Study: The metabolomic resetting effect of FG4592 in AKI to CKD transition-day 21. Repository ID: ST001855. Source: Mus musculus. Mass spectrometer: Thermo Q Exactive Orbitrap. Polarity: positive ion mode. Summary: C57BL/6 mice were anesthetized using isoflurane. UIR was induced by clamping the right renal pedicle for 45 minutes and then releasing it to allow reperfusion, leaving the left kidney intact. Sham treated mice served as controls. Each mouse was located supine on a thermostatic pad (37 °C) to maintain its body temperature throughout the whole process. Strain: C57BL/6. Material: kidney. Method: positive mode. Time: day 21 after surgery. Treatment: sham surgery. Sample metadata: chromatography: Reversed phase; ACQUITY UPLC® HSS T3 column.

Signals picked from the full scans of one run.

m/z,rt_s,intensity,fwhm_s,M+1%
226.0,802,9.7e5,16,-
358.3,802,8.3e5,9,-
193.1,802,8.2e5,21,-
317.2,802,7.6e5,7,-
470.3,802,4.1e5,6,-
130.2,802,4.1e5,25,-
225.0,802,3.7e5,52,-
385.3,802,3.6e5,12,-
167.0,802,3.0e5,45,-
99.0,802,2.5e5,24,-
708.5,802,2.2e5,12,-
181.0,803,3.7e6,72,12
358.3,803,2.8e6,7,-
472.3,803,2.5e6,5,-
183.0,803,1.5e6,22,-
187.0,803,8.3e5,41,-
374.4,803,7.3e5,4,-
395.4,803,6.1e5,25,-
228.0,803,4.0e5,36,-
90.1,803,3.1e5,51,-
430.4,803,3.0e5,10,-
801.7,803,2.9e5,12,-
142.0,805,2.4e6,66,-
335.2,805,1.4e6,12,-
526.3,805,1.1e6,6,-
361.3,805,9.1e5,16,-
209.0,805,6.4e5,75,-
108.0,805,5.5e5,66,-
345.2,805,3.3e5,15,-
372.3,805,3.1e5,7,-
603.3,805,2.1e5,6,-
396.3,807,2.7e6,6,-
113.0,807,1.6e6,7,-
440.4,807,1.2e6,6,-
344.3,807,9.1e5,10,24
544.3,807,8.1e5,12,39
621.3,807,6.0e5,13,-
141.1,807,5.6e5,13,-
328.4,807,5.0e5,7,-
618.4,807,3.0e5,24,-
164.0,807,2.9e5,22,-
137.1,807,2.3e5,16,-
99.0,807,2.2e5,28,-
175.0,807,2.1e5,49,-
358.3,808,2.3e6,7,-
179.1,808,1.4e6,9,-
226.0,808,7.5e5,7,-
346.3,808,6.9e5,6,-
298.3,808,6.2e5,16,-
111.1,808,5.2e5,9,-
131.1,808,4.2e5,6,-
774.5,808,3.2e5,9,-
133.0,808,3.1e5,48,-
182.1,808,2.3e5,18,-
409.2,809,3.0e6,4,-
137.0,809,1.4e6,15,-
388.2,809,6.4e5,7,-
802.7,809,2.3e5,19,-
256.6,811,3.2e6,7,17
780.6,811,2.4e6,21,-
488.5,811,2.3e6,21,33
140.1,811,1.8e6,7,-
257.1,811,1.1e6,15,-
84.3,811,1.0e6,15,-
188.0,811,9.8e5,13,-
252.1,811,7.1e5,10,-
254.6,811,6.3e5,13,-
378.8,811,5.4e5,12,-
376.3,811,5.2e5,9,-
234.6,811,5.2e5,13,-
573.5,811,4.9e5,19,-
229.0,811,4.4e5,9,-
153.0,811,3.8e5,22,-
593.3,811,3.8e5,21,-
572.4,811,3.5e5,6,-
746.6,811,3.5e5,21,-
468.3,811,2.7e5,9,-
800.5,811,2.6e5,49,-
580.4,811,2.2e5,19,-
430.3,811,2.2e5,36,-
520.3,811,2.0e5,21,-
422.4,812,2.7e6,6,36
190.0,812,1.4e6,12,-
380.3,812,1.1e6,10,-
360.2,812,8.7e5,9,-
119.1,812,8.5e5,9,-
128.1,812,8.5e5,21,-
414.3,812,8.0e5,10,-
358.7,812,5.4e5,10,-
111.1,812,5.2e5,18,-
441.3,812,4.9e5,10,-
353.3,812,4.5e5,13,-
378.3,812,4.3e5,10,-
466.3,812,3.6e5,52,-
714.5,812,3.4e5,45,56
355.8,812,3.4e5,12,-
379.3,812,3.3e5,10,-
345.6,812,2.6e5,7,-
117.1,812,2.2e5,18,-
597.5,812,2.2e5,24,-
